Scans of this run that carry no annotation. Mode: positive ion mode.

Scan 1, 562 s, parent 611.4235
70-100%: 611.4215. 0-10%: 80.9473,123.0406,123.0783,137.0568,179.0711,179.1040,181.0820,195.1011,197.0784,209.0783,237.1091,267.1204,307.1499,353.1967,369.1900,609.2870,609.3597.

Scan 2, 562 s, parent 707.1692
70-100%: 707.1683. 0-10%: 123.0415,181.0834,184.8887,197.0781,221.1110,223.0906,237.1103,287.0112,311.1448,329.1534,355.0699,356.0702,357.0591,361.0219,430.0821,705.3943,705.4907.

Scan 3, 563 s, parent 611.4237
70-100%: 611.4218. 0-10%: 123.0426,137.0557,181.0850,193.0834,197.0799,209.0790,211.0947,237.1099,249.1185,251.1201,265.1043,295.1523,307.1496,308.1510,311.1480,323.1484,609.3235.

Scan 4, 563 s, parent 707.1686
70-100%: 707.1686. 0-10%: 123.0445,153.0520,181.0822,195.0993,197.0787,209.0780,225.0557,237.1100,255.1216,271.1190,291.1228,323.1512,337.1614,355.0708,357.0639,361.0238,705.3793.

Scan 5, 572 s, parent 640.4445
70-100%: 640.4454. 0-10%: 123.0434,137.0569,181.0858,184.8887,197.0780,209.0799,223.0938,237.1082,239.1244,251.1264,255.1227,281.1358,295.1525,323.1471,329.1662,337.1618,637.3583.

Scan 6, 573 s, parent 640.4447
70-100%: 640.4442. 0-10%: 123.0422,137.0577,173.1536,179.0666,197.0769,209.0804,221.1127,223.0950,237.1091,251.1254,295.1525,297.1274,311.1828,323.1493,335.1853,341.1569,351.1777.

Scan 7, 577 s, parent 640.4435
70-100%: 640.4442. 0-10%: 137.0558,179.1050,181.0818,195.0973,209.0760,237.1081,251.0878,251.1253,281.1359,295.1502,311.1491,313.1656,329.1589,337.1634,341.1557.

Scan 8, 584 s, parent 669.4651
70-100%: 669.4651. 0-10%: 123.0420,137.0588,181.0806,195.0982,197.0784,209.0788,223.0938,237.1102,251.1236,267.1232,284.8158,295.1487,311.1435,323.1444,325.1649,329.1522,369.1876.

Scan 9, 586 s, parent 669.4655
70-100%: 669.4656. 0-10%: 123.0431,137.0578,173.1546,177.0893,179.0678,193.0810,195.0986,197.0784,223.0945,237.1094,255.1177,295.1518,311.1476,323.1488,325.1636,329.1557,351.1763.

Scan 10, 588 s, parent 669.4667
70-100%: 669.4648. 0-10%: 115.1135,123.0431,137.0569,181.0811,193.0845,195.0980,197.0809,209.0761,237.1115,255.1228,281.1389,295.1507,307.1507,309.1284,309.1651,323.1417,341.1554.

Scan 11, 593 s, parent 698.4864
70-100%: 698.4877. 0-10%: 123.0414,137.0573,181.0829,195.0980,197.0803,209.0784,223.0919,237.1096,253.1088,255.1191,267.1162,269.1364,295.1523,311.1471,312.1462,329.1562,381.1880.

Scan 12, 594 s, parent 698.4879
70-100%: 698.4873. 0-10%: 123.0409,137.0553,177.0867,181.0846,193.0815,195.0972,197.0763,209.0777,223.0938,237.1098,255.1207,267.1187,281.1402,295.1483,337.1662,383.1748,385.1856.

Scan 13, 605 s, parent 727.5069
70-100%: 727.5062. 0-10%: 123.0412,137.0575,177.0892,181.0841,197.0778,209.0762,211.0931,235.1286,237.1098,295.1533,309.1671,353.1950,367.1772,369.1904,385.1761,425.2151,685.4242.

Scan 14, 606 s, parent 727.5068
70-100%: 727.5086. 0-10%: 123.0406,137.0568,181.0850,193.0835,195.0984,237.1098,251.1240,253.1378,293.1378,295.1527,311.1438,351.1792,353.1908,383.2062,397.1824,411.2023,685.4376.

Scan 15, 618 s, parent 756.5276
70-100%: 756.5286. 0-10%: 123.0434,137.0574,179.0670,179.1033,181.0831,197.0773,211.0918,223.0950,235.1313,237.1109,251.1211,255.1179,295.1489,311.1441,369.1926,381.1905,385.1812.

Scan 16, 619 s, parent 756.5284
70-100%: 756.5275. 0-10%: 123.0423,137.0571,181.0809,195.1006,197.0782,209.0776,237.1073,311.1432,323.1474,329.1583,351.1756,367.1783,369.1860,381.1877,385.1855,397.1825,619.5291.

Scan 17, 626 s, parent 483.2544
70-100%: 237.1083. 30-70%: 123.0416,179.0676,181.0823,195.0976,209.0778,223.0929,235.1311,295.1515,481.2661,483.2564. 10-30%: 121.0617,137.0571,193.0818,238.1122,253.1391,309.1635,351.1772.

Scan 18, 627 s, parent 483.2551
70-100%: 123.0418,237.1097. 30-70%: 179.0670,181.0818,195.0993,235.1292,295.1509,481.2416. 10-30%: 137.0571,177.0876,179.1037,209.0761,223.0933,293.1385,311.1473,353.1922,481.2751,483.2603.

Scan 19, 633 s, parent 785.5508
70-100%: 785.5470. 0-10%: 123.0410,137.0570,179.1061,181.0841,193.0845,195.0981,197.0784,209.0793,226.9543,237.1104,255.1187,267.1199,295.1498,369.1941,385.1804,441.2036,443.2182.

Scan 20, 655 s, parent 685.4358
70-100%: 685.4368. 0-10%: 123.0416,137.0585,158.9630,181.0841,209.0802,216.9223,237.1094,251.1253,253.1056,253.1387,295.1520,311.1456,325.1649,329.1579,369.1893,381.1815,385.1806.

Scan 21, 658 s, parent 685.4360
70-100%: 685.4356. 0-10%: 123.0417,181.0835,195.0999,237.1086,295.1526,369.1884,683.4352.

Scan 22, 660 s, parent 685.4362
70-100%: 685.4365. 0-10%: 123.0420,181.0847,237.1072,255.1189,311.1419,341.1508.

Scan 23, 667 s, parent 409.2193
70-100%: 237.1089. 30-70%: 179.0664,179.1038,223.0952,351.1790,407.2027,409.2162. 10-30%: 123.0423,177.0886,181.0857,195.0981,235.0924,235.1287,277.1436,291.1566,349.1606,349.1958,407.2425.

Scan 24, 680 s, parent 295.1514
70-100%: 179.0672,237.1089. 30-70%: 90.9775. 10-30%: 123.0421,180.0694,195.0986,235.0933,235.1305,238.1141,295.1501. 0-10%: 137.0556,158.1906,158.9647,179.1103,181.0835,207.1014,226.9523,293.1697.

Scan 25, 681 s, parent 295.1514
70-100%: 179.0674,237.1091. 30-70%: 90.9764. 10-30%: 123.0415,158.9642,180.0709,195.1001,221.1169,235.0930,238.1116,293.1375,295.1528. 0-10%: 137.0564,163.0724,181.0817,205.0810,235.1278,293.1708.

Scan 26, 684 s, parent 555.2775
70-100%: 123.0415,181.0829,237.1112. 30-70%: 193.0842,195.0990,197.0795,209.0794,251.1230,295.1517,311.1450,553.2957,555.2751. 10-30%: 90.9768,137.0581,163.0729,177.0888,226.9507,307.1553.

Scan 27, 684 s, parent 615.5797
70-100%: 615.5782. 0-10%: 123.0415,165.0543,179.0650,181.0834,195.0995,197.0782,226.9524,237.1090,251.1236,255.1207,295.1513,309.1651,311.1433,313.1598,329.1545,369.1865,613.3128.

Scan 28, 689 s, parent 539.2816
70-100%: 282.2787. 30-70%: 237.1095. 10-30%: 123.0424,193.0832,195.1001,197.0774,209.0806,223.0922,235.1306,251.1268,283.2841,293.1338,295.1491,299.3080,353.1912,537.2628,537.3077,539.2800.

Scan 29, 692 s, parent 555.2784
70-100%: 123.0413,181.0829,195.0979,237.1088. 30-70%: 158.9637,193.0847,209.0768,211.0955,221.1127,226.9518,251.1245,253.1402,255.1192,281.1334,295.1505,309.1666,553.2889,555.2800.

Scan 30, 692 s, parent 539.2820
70-100%: 282.2812. 30-70%: 123.0419,181.0836,193.0831,195.0990,237.1086,251.1264,281.2953,293.1346,295.1507,537.2659,539.2827. 10-30%: 197.0776,223.0926,265.1042,283.2823,307.1524,323.1477.

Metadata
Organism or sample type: Rhinoceros unicornis
Instrument: maXis
Study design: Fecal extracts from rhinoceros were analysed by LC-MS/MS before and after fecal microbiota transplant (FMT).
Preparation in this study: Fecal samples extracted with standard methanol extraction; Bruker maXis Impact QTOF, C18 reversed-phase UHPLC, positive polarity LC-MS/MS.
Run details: extract: methanol; method: maXis C18 UHPLC positive; material: feces
Project: SD Zoo - Rhino FMT - Maxis
Tags: Rhino, fecal
Repository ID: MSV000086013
